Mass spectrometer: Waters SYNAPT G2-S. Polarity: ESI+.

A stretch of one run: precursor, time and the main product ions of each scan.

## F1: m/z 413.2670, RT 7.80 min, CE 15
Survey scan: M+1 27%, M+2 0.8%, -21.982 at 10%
mz,intensity
115.938,400
123.082,854
125.002,618
154.090,400
187.853,509
216.960,472
224.914,436
244.042,545
301.228,418
319.194,454
330.149,999
349.188,599
352.988,436
353.675,454
396.902,836
397.831,545
409.749,490
413.266,636

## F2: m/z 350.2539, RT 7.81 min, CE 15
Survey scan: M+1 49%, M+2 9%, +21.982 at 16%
mz,intensity
110.040,362
115.095,413
116.061,319
116.096,448
119.949,396
127.076,379
133.092,327
133.101,276
158.104,308
190.080,620
214.990,413
252.026,655
253.173,999
254.136,310
294.138,327
317.771,344
336.318,465
337.851,362

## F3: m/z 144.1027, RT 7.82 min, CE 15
mz,intensity
102.647,999

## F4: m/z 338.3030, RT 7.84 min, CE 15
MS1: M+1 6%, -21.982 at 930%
mz,intensity
121.068,526
122.965,543
131.878,999
199.142,561
207.915,666
220.207,508
237.820,631
237.852,561
242.209,999
244.176,543
253.823,824
267.071,754
273.899,526
290.895,526
304.255,719
314.757,508
315.230,719
322.311,526

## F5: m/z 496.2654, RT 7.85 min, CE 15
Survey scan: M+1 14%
mz,intensity
103.054,561
217.037,497
259.097,778
275.126,738
275.137,583
287.097,691
317.147,540
321.148,561
322.075,648
326.914,475
342.778,540
425.474,626
438.227,842
461.321,799
463.721,497
468.817,605
480.864,519
496.266,999

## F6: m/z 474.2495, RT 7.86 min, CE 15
mz,intensity
136.051,433
208.096,350
215.090,450
222.868,450
290.979,316
298.129,350
305.079,599
318.836,549
338.830,266
341.355,749
345.917,583
349.428,666
364.296,999
367.440,666
377.175,500
412.429,283
433.929,599
474.250,716

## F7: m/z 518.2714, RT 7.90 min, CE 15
mz,intensity
123.043,109
141.932,57
175.148,71
185.039,76
243.120,96
257.099,109
270.996,55
287.142,55
316.792,101
317.164,60
344.193,87
345.249,57
345.754,65
363.112,55
369.130,101
378.464,55
414.051,177
518.273,999

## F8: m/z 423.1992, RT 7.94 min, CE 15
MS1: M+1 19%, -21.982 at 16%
mz,intensity
147.080,645
201.854,830
209.114,353
241.134,446
241.169,584
253.941,584
289.116,292
306.279,323
321.136,246
338.297,953
339.319,446
341.658,369
347.834,353
366.151,492
395.684,430
416.949,261
420.749,507
423.195,999

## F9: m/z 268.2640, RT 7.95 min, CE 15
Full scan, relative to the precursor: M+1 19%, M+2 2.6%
mz,intensity
108.046,268
165.071,999
167.087,488
172.112,216
179.087,511
183.119,182
193.071,204
194.076,216
210.100,284
212.868,295
228.265,182
268.260,818

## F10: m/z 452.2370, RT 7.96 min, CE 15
mz,intensity
169.953,441
170.113,470
260.772,441
270.010,529
301.144,529
311.810,676
315.113,999
324.235,911
371.226,470
382.663,558
397.364,441
413.271,411
414.275,558
437.316,823
443.237,470

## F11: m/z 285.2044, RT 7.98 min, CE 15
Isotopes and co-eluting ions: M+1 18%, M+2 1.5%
mz,intensity
116.865,673
137.137,393
138.043,575
140.068,420
146.099,547
146.839,474
161.005,911
161.814,603
172.829,435
180.971,477
186.893,547
194.981,421
210.154,435
212.821,575
269.085,463
275.700,547
285.201,999
285.207,560

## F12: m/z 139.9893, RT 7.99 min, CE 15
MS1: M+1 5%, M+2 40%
mz,intensity
100.956,999
137.500,489
138.029,298

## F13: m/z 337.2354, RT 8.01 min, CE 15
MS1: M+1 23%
mz,intensity
127.036,198
172.087,115
194.964,104
215.895,104
223.174,170
245.824,280
275.868,77
320.830,198
337.235,999

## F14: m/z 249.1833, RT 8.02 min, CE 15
mz,intensity
122.061,624
127.007,749
132.907,999
149.104,475
149.906,549
150.917,375
167.917,475
183.083,375
190.135,699
190.936,400
191.033,749
234.103,475

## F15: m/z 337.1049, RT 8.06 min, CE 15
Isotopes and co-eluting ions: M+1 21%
mz,intensity
126.131,90
154.930,93
166.986,90
175.810,93
211.192,105
213.950,90
217.079,93
236.735,133
240.267,93
240.771,99
261.923,87
279.961,120
300.359,396
311.291,87
318.397,90
325.757,124
333.951,148
337.107,999

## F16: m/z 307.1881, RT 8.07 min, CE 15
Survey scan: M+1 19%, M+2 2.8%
mz,intensity
115.057,333
133.090,466
135.008,395
149.026,466
158.060,777
165.004,999
184.884,333
206.061,777
209.875,711
220.999,355
241.045,444
246.986,420
250.904,378
266.730,444
267.847,333
269.052,333
291.250,422
307.187,400

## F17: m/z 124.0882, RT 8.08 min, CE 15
mz,intensity
119.399,999

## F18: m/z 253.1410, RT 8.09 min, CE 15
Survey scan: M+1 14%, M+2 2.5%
mz,intensity
112.113,999
116.063,583
125.024,527
142.977,555
146.884,444
174.074,721
197.061,444
197.134,555
214.162,805
228.028,555
237.100,389

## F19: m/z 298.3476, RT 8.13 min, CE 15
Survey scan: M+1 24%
mz,intensity
155.870,301
158.191,246
169.100,313
174.862,192
183.078,260
194.099,479
200.144,260
213.101,315
240.228,506
253.175,274
255.162,575
271.852,397
279.326,260
298.350,999

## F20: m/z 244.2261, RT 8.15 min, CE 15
mz,intensity
123.079,791
124.090,624
202.133,999
202.990,666

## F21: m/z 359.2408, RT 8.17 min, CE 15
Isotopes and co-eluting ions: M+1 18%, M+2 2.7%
mz,intensity
121.884,9
122.999,6
135.909,8
138.842,6
148.035,5
150.986,8
163.148,6
165.204,6
194.146,5
231.150,6
245.832,7
265.867,5
295.703,5
296.356,6
300.345,7
315.927,5
316.918,6
359.240,999

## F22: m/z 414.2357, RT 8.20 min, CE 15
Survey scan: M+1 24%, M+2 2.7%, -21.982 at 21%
mz,intensity
132.104,246
164.928,639
233.075,229
263.105,459
287.178,311
320.074,999
395.310,328
396.223,491
414.233,999

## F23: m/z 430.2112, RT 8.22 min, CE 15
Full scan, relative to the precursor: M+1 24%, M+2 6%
mz,intensity
116.885,999
183.997,575
196.003,500
302.093,500
302.264,699
305.109,500
325.149,524
343.842,524
360.290,724
367.777,400
375.218,999
386.819,575
412.252,450
430.214,425

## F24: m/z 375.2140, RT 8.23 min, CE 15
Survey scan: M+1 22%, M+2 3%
mz,intensity
129.069,716
140.064,999
152.148,692
188.072,730
256.233,538
317.197,577

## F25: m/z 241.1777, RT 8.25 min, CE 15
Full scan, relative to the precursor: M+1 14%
mz,intensity
119.910,842
128.858,552
134.027,684
134.955,788
149.997,763
150.104,517
160.094,684
171.072,999
182.163,500
184.018,789
184.059,710
193.858,842
198.103,646
198.107,617
206.178,578
212.222,763
220.204,736
221.083,736

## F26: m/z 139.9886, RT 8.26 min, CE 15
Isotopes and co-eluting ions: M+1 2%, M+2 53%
mz,intensity
109.074,268
115.053,518
117.310,375
122.791,999

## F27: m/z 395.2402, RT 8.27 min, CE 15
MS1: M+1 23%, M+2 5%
mz,intensity
123.046,306
156.041,387
165.066,306
189.114,673
195.031,408
226.875,489
231.122,469
241.989,448
255.217,469
302.190,387
327.772,428
331.169,326
332.968,408
333.378,652
335.224,611
350.885,999
381.299,367
382.214,693

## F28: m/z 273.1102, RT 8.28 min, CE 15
mz,intensity
123.067,524
129.065,473
134.905,421
140.864,447
172.113,710
176.143,421
180.082,368
182.057,657
183.116,973
201.147,999
219.067,657
231.951,443
237.164,473
256.161,973

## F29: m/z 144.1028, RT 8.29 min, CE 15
mz,intensity
102.953,999
144.101,874

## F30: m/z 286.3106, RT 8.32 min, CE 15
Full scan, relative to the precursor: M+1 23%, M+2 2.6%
mz,intensity
121.065,943
128.060,405
128.124,513
128.886,595
131.085,513
141.068,482
149.069,999
153.050,540
162.802,378
199.056,622
201.072,513
201.106,619
202.762,892
214.129,703
253.127,730

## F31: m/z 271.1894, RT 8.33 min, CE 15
mz,intensity
117.059,238
127.056,365
161.082,507
186.146,412
202.096,444
226.929,444
227.805,999
241.080,254
253.144,349
256.202,238

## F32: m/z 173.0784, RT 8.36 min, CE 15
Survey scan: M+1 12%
mz,intensity
114.051,999
117.298,644
145.091,768

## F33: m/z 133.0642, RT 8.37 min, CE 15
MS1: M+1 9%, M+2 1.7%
mz,intensity
100.958,749
107.075,916
115.963,624
122.083,999
126.960,916

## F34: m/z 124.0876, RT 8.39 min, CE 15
mz,intensity
100.209,484
102.347,515
106.448,484
106.825,787
109.422,484
113.112,424
115.836,696
116.128,999

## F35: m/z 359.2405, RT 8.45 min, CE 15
mz,intensity
170.809,86
173.099,52
248.882,95
249.172,68
254.940,62
274.121,62
288.264,120
292.103,55
304.860,62
306.776,92
315.103,102
319.953,163
327.139,74
333.133,49
340.364,102
343.172,59
346.362,55
359.239,999

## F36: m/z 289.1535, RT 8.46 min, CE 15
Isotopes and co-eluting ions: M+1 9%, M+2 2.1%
mz,intensity
134.896,536
140.049,512
160.902,414
171.101,999
178.962,512
185.131,341
186.066,901
188.109,366
195.935,341
210.214,755
217.185,511
221.159,707
232.077,634
233.177,390
275.130,634
275.197,707

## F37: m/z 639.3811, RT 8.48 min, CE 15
mz,intensity
169.088,247
210.904,258
240.859,236
322.866,292
414.085,270
477.223,517
481.396,382
489.656,471
515.225,258
549.990,471
581.797,247
613.267,314
614.025,236
620.356,618
620.696,382
622.611,281
626.610,999
639.378,932

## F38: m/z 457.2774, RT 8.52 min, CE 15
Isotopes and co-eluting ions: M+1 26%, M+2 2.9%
mz,intensity
106.945,6
313.166,11
457.277,999

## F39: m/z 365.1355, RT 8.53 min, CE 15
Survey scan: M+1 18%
mz,intensity
150.135,458
157.045,307
167.078,678
193.120,348
202.826,275
202.852,440
224.777,293
249.254,275
270.754,440
278.174,476
302.045,568
309.371,348
310.192,293
322.311,421
342.414,732
351.978,384
362.198,348
365.136,999

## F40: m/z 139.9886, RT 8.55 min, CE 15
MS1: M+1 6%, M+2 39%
mz,intensity
115.054,999
115.941,500
129.067,431

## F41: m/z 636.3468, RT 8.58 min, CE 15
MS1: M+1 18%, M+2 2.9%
mz,intensity
315.289,59
340.289,50
359.245,45
366.727,46
375.814,56
400.242,92
427.220,70
464.281,53
468.710,49
499.292,83
514.703,80
559.821,54
575.831,55
576.811,57
592.201,62
616.023,53
627.179,54
636.341,999

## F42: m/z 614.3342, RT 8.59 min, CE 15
mz,intensity
127.036,23
139.107,33
171.061,24
264.314,30
286.325,32
308.933,22
331.174,29
360.309,28
411.751,28
429.916,33
442.246,51
573.299,33
580.301,30
591.511,25
595.460,27
596.103,39
597.320,50
614.335,999

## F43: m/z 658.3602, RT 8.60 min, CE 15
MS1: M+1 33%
mz,intensity
185.893,815
198.866,550
230.932,469
276.784,530
319.053,509
344.151,611
365.133,530
372.669,734
419.727,693
435.741,489
458.384,611
466.690,530
520.213,754
527.954,611
572.378,509
579.465,754
625.869,999
655.203,530

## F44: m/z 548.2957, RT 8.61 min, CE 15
mz,intensity
114.875,47
144.900,98
169.096,71
213.899,54
292.821,54
311.236,47
332.888,67
336.930,51
370.451,60
371.092,74
386.685,45
391.190,92
400.328,49
409.188,49
494.221,100
512.287,53
548.287,713
548.299,999

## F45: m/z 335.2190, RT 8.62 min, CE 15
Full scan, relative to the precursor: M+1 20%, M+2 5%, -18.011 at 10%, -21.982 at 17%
mz,intensity
117.071,329
128.050,438
154.986,403
155.081,350
192.095,333
202.081,456
208.813,614
265.107,526
295.005,683
319.140,491
335.214,999

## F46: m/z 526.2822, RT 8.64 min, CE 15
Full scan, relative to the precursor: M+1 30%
mz,intensity
114.057,76
123.074,64
133.088,56
169.917,50
244.055,62
249.731,57
259.745,79
265.808,60
266.307,52
291.928,54
328.942,62
340.760,60
387.069,126
454.792,64
472.711,69
483.388,58
515.501,77
526.280,999

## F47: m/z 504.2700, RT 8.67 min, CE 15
mz,intensity
235.109,421
236.873,552
242.840,578
254.924,605
284.293,421
316.185,999
317.082,500
321.993,421
333.186,630
338.246,630
389.240,525
400.323,815
401.155,447
402.784,473
432.730,525
452.226,762
504.266,751
504.275,799

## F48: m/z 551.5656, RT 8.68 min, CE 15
mz,intensity
115.023,454
164.923,436
177.091,418
243.120,363
247.114,618
291.002,436
315.946,381
326.838,363
397.217,763
417.219,472
420.227,381
471.118,563
485.260,363
485.767,454
493.316,999
494.328,527
528.707,399
548.233,545

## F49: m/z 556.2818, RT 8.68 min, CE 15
mz,intensity
148.119,268
193.103,464
200.864,553
224.032,303
247.205,482
261.865,428
271.152,999
306.826,268
330.076,303
352.856,303
380.136,553
414.048,446
417.125,285
435.868,339
451.228,482
507.277,303
536.631,500
551.302,339

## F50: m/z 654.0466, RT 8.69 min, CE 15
mz,intensity
158.967,18
390.200,17
403.227,22
421.236,18
488.501,13
565.902,14
582.627,26
596.092,20
610.021,52
610.353,87
612.342,13
613.321,18
624.681,21
626.030,23
630.022,17
630.685,26
638.425,20
654.046,999

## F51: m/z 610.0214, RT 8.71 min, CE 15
mz,intensity
238.239,13
271.186,10
301.073,22
403.227,11
449.015,15
472.948,11
484.291,17
529.101,15
529.287,16
549.723,25
551.299,13
551.311,13
557.087,10
567.328,11
580.671,23
581.616,10
588.952,11
610.022,999

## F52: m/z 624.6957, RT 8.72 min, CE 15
mz,intensity
315.184,22
335.756,18
361.689,22
529.299,17
529.442,22
534.212,23
534.245,23
546.615,30
573.331,20
581.000,73
595.677,30
596.007,49
597.004,33
598.832,19
601.329,27
601.354,23
604.339,19
624.697,999

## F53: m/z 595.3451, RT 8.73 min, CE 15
mz,intensity
175.115,12
315.175,13
385.177,12
401.153,12
407.193,11
441.738,9
477.930,13
508.689,9
529.795,8
537.285,14
538.232,12
548.098,9
552.322,11
558.198,10
566.330,10
581.697,9
593.006,14
595.346,999

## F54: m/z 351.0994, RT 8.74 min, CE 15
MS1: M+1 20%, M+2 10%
mz,intensity
105.070,458
141.056,259
152.051,574
182.090,500
247.959,351
288.831,370
295.118,481
309.148,777
311.199,370
335.193,999

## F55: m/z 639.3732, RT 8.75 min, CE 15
mz,intensity
216.839,27
369.876,25
383.202,29
405.712,30
411.976,26
493.852,27
537.309,28
551.321,26
571.621,69
576.322,49
595.349,43
596.011,45
596.356,80
603.521,26
617.895,39
625.476,33
637.820,34
639.370,999

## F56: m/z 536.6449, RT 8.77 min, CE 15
mz,intensity
118.852,9
171.066,10
179.931,15
189.835,11
251.943,12
271.151,15
354.889,13
397.224,10
407.202,19
474.036,16
494.605,16
503.012,10
510.554,13
511.305,16
515.777,14
516.272,15
521.974,12
536.646,999

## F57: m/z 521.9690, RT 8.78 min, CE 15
mz,intensity
127.071,9
148.936,9
184.892,18
227.127,14
291.125,9
323.112,10
331.170,15
419.723,10
443.820,9
449.366,9
463.251,22
468.499,10
477.539,13
479.240,11
504.142,17
507.254,13
507.277,16
521.970,999

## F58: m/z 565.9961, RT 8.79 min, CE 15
mz,intensity
117.020,31
216.030,29
310.304,24
331.411,26
364.692,25
375.159,25
407.213,28
451.227,27
459.009,61
482.048,24
522.309,34
522.751,31
528.304,24
529.348,43
538.571,31
543.295,53
545.190,41
565.997,999

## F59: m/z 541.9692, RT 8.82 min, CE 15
mz,intensity
135.004,278
156.912,405
184.890,392
221.032,392
244.834,190
255.101,215
275.016,569
278.185,519
287.145,354
311.085,683
345.835,228
405.233,341
495.260,999
499.404,278
507.274,291
515.375,253
522.640,835
539.284,228

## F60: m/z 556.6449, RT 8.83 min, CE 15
mz,intensity
128.955,328
131.088,339
135.115,500
223.028,267
269.242,280
277.080,439
309.185,353
317.170,597
367.800,390
377.153,280
413.091,402
431.223,426
452.227,767
466.742,719
536.643,999
536.978,589
536.991,707
542.306,463

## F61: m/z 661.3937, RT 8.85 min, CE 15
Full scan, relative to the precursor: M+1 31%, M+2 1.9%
mz,intensity
182.855,7
363.835,7
467.284,10
503.025,7
504.151,7
507.274,7
522.704,7
538.902,8
561.650,7
574.828,7
584.764,7
587.279,7
598.329,10
612.023,7
618.336,11
618.846,8
641.932,10
661.393,999

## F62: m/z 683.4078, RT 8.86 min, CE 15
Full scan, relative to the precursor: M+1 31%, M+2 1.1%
mz,intensity
383.193,19
403.034,13
443.308,14
487.277,13
510.283,19
539.275,15
564.833,20
574.829,17
580.664,17
595.403,16
605.292,15
617.882,14
618.371,17
640.865,25
655.612,21
662.129,15
664.285,16
683.408,999

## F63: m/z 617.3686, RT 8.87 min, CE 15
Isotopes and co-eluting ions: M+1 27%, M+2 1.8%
mz,intensity
247.205,6
271.156,5
272.155,6
303.144,6
347.170,6
399.356,7
411.209,5
434.868,8
448.971,6
500.364,8
519.395,6
522.237,7
532.033,8
554.293,7
557.819,12
575.318,8
596.014,7
617.368,999

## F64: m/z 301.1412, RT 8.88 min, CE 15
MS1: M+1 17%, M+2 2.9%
mz,intensity
104.053,301
120.998,396
121.011,254
123.130,999
129.069,426
161.108,301
184.113,442
188.893,571
250.263,396
255.170,254
259.037,317
260.108,619
266.865,396
272.066,507

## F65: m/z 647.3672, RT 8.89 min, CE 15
mz,intensity
132.078,214
174.938,312
191.031,259
255.938,250
375.276,375
392.824,250
432.012,277
572.392,294
580.680,410
581.318,277
595.351,999
608.206,223
617.361,303
617.865,268
624.034,357
629.703,357
647.360,385
647.371,810

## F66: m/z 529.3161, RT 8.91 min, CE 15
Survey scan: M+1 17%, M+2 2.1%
mz,intensity
108.054,21
177.798,18
193.863,21
217.046,22
273.133,21
303.146,26
329.686,20
342.986,23
377.210,24
407.473,18
434.154,25
444.687,24
455.018,23
457.240,26
485.566,19
502.206,20
510.956,21
529.315,999

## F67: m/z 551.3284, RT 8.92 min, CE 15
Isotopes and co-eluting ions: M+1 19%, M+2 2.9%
mz,intensity
105.077,36
116.060,37
131.056,52
192.842,46
240.228,40
305.250,40
314.694,52
372.303,36
391.287,33
400.326,39
407.238,37
414.304,78
418.345,36
485.291,39
505.420,75
537.319,33
542.960,41
551.328,999

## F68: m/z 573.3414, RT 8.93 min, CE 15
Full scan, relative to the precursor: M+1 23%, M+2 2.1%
mz,intensity
220.084,143
251.195,166
293.131,119
357.999,194
362.446,127
370.710,115
375.226,123
396.331,115
412.306,107
452.915,103
505.886,163
527.649,190
556.327,182
562.052,127
567.303,115
571.815,115
573.335,546
573.347,999

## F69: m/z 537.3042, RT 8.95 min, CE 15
mz,intensity
114.066,675
117.090,851
207.880,821
240.001,528
266.875,528
288.120,762
295.185,528
326.957,704
338.927,616
402.017,821
407.200,469
427.152,616
480.106,558
481.258,821
496.249,645
513.215,499
516.213,558
537.304,999

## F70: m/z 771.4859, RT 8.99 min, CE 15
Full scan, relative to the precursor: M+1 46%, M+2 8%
mz,intensity
419.222,5
685.365,6
685.381,15
771.486,999

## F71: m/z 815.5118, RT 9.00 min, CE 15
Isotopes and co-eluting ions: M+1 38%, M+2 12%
mz,intensity
156.077,9
195.770,10
226.145,9
320.684,9
374.751,8
375.196,15
388.225,16
436.225,8
491.822,10
506.782,13
534.468,11
551.304,12
578.515,9
625.454,8
729.401,12
748.439,9
776.112,9
815.512,999

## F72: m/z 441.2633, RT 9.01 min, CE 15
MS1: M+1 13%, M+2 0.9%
mz,intensity
123.041,447
130.070,706
133.015,730
166.090,800
182.198,424
211.026,612
214.002,800
215.085,447
261.135,518
267.057,494
299.164,777
319.133,471
331.223,494
383.185,494
406.481,447
428.266,800
429.822,871
441.259,999

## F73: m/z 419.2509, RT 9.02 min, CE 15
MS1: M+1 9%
mz,intensity
139.008,144
146.982,296
171.065,240
227.200,999
244.044,128
247.205,184
268.119,128
293.139,216
315.217,152
321.144,192
327.277,192
332.720,192
333.167,216
344.816,144
379.225,224
391.193,264
401.167,216
419.253,224

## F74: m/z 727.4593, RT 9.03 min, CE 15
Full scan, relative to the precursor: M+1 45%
mz,intensity
259.115,5
415.146,5
516.193,9
641.357,7
642.347,11
642.600,6
654.757,6
669.283,7
676.448,7
676.503,5
685.437,7
694.420,7
694.925,5
727.460,999
